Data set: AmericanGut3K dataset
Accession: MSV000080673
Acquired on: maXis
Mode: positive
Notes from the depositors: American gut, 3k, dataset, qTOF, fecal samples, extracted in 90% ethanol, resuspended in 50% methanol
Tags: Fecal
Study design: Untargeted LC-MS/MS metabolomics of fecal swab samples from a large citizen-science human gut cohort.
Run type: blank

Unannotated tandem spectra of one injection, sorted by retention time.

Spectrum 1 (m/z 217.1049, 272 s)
217.104	100
152.976	17
176.973	10
145.918	8
189.091	8
199.093	8
116.996	7
211.956	5

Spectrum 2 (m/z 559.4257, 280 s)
117.092	100
542.405	56
505.981	32
353.157	30
519.506	30
349.017	25
541.361	24
546.635	24
233.174	23
559.426	21
542.371	21
404.904	20
501.074	20
557.022	20

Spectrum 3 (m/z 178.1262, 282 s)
91.053	100
119.048	61
135.076	39
159.069	30
121.103	24
130.963	24
165.982	19
136.921	18

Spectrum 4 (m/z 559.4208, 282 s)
541.396	100
512.992	41
233.112	40
117.087	39
186.997	35
543.413	35
542.406	34
444.723	31
514.917	31
178.891	29
233.169	29
293.051	29
234.183	27
219.991	26

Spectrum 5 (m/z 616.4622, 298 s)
247.932	100
413.979	89
616.454	78
227.925	76
287.948	75
288.930	70
309.952	53
241.943	52
540.000	51
167.939	50
186.964	50
267.939	50
245.939	48
232.924	43

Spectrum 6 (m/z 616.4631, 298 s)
245.935	100
539.997	81
599.427	78
616.469	75
290.926	55
117.095	54
229.919	53
225.931	50
393.979	50
227.927	49
269.937	47
267.941	46
331.957	44
233.171	41

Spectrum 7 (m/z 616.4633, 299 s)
616.471	100
117.089	68
175.128	59
413.977	59
540.006	59
247.929	50
393.972	50
245.938	49
599.436	48
212.917	46
225.930	45
349.974	45
265.946	44
331.953	44

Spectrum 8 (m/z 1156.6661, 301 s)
1156.678	100
212.168	30
538.333	29
470.260	25
338.207	22
327.168	19
425.241	19
752.461	19
945.525	19
714.432	18
488.271	17
557.337	17
556.324	16
945.487	15

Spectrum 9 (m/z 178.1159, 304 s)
119.049	100
128.952	78
149.016	67
159.081	63
161.034	61
119.030	52
167.021	52
91.055	43
172.944	43
92.055	41

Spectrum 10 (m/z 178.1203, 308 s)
178.122	100
119.051	25
144.033	10
136.933	10
105.074	9
107.071	9
109.969	6
137.058	6
172.953	6

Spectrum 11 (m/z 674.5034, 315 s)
674.513	100
175.137	35
117.090	29
469.113	25
659.472	23
658.489	20
629.999	19
635.992	18
466.361	17
655.091	16
657.304	16
305.177	16
414.058	15
407.299	13

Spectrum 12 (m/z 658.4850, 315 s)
117.090	100
175.131	30
233.174	14
309.225	14
465.346	10
600.021	10
234.172	9
134.101	9
542.892	9
575.973	8
656.182	8
116.078	7
118.091	7
161.012	7

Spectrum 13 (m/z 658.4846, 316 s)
117.088	100
175.133	78
349.254	24
115.074	16
233.174	16
524.392	13
291.215	12
591.003	11
445.064	9
249.946	9
302.961	9
116.078	8
99.079	8
315.122	8

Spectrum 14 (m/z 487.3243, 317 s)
487.327	100
157.117	12
426.131	12
444.004	10
215.100	10
315.003	9
363.763	9
403.354	9
274.851	8
367.151	8
399.220	7
232.985	7
405.167	7
464.184	7

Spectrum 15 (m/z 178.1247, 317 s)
178.123	100
119.048	30
110.955	10
136.931	9
115.088	6
118.912	6
156.013	4
149.059	4

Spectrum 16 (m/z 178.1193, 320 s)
178.122	100
119.049	38
91.054	22
152.980	9
153.945	9
128.959	7

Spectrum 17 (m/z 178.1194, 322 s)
178.123	100
119.045	23
152.979	8
135.927	8
136.917	8
91.052	7
131.976	7
136.942	6
154.941	6
103.033	5
118.921	5

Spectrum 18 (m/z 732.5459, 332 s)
732.545	100
175.131	49
117.087	44
135.947	27
184.077	23
221.160	19
221.036	16
458.221	16
169.010	16
712.061	16
449.262	15
570.817	15
443.262	14
555.020	14

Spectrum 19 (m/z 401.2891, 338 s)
401.287	100
367.000	10
356.991	7
347.986	6
247.006	6
399.265	5
143.002	5
195.003	5
399.199	5
203.110	5
312.205	5
368.993	5
115.957	4
331.953	4

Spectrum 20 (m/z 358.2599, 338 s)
358.265	100
117.068	37
119.013	35
336.804	32
325.233	25
142.075	22
187.079	20
294.053	18
136.006	17
323.212	17

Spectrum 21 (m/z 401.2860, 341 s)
401.288	100
146.127	13
212.119	11
372.978	11
356.848	11
138.947	10
345.239	10
97.990	9
257.118	8
376.994	8
250.902	7
227.994	6
257.885	6
359.815	6

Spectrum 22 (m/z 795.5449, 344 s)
795.553	100
303.136	8
791.590	8
188.991	7
175.119	6
478.774	6
577.095	6
421.205	6
341.188	5
673.921	5
698.040	5
750.492	5
773.016	5
362.014	5

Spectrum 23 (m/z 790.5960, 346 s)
790.592	100
175.127	43
573.521	35
417.008	32
245.105	31
463.811	31
274.183	30
519.021	27
545.347	26
758.432	25
117.088	24
175.986	24
544.290	24
417.265	23

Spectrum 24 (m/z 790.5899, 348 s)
790.593	100
233.172	26
99.079	22
125.031	21
773.545	18
774.578	18
189.106	17
775.555	17
349.253	17
626.945	16
730.856	16
175.132	15
275.019	15
291.212	15

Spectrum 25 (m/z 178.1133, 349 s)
119.046	100
153.928	14
91.050	10
114.965	8
137.925	8

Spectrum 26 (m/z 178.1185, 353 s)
119.050	100
120.051	37
147.046	28

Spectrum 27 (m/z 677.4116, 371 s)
677.416	100
573.371	12
430.346	10
675.470	10
511.227	9
595.352	9
259.171	8
366.808	8
332.976	8
634.655	7
257.141	7
377.141	7
632.414	6
674.466	6

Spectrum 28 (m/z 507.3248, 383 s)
507.331	100
505.333	23
442.243	11
419.185	9
357.257	8
429.362	8
472.291	8
179.088	7
222.957	6
479.953	6
171.014	5
421.224	5
327.198	5

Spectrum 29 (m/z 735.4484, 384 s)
735.448	100
689.454	18
323.246	12
148.955	10
87.031	9
204.012	9
339.239	9
690.460	8
690.426	8
692.071	7
327.037	6
357.252	6
244.845	6
164.936	6

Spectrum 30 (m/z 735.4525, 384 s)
735.456	100
689.482	13
689.445	12
281.176	8
731.521	7
213.057	7
690.466	6
338.230	5
631.400	5
159.098	5
646.941	5
343.173	5
440.433	5
467.234	5
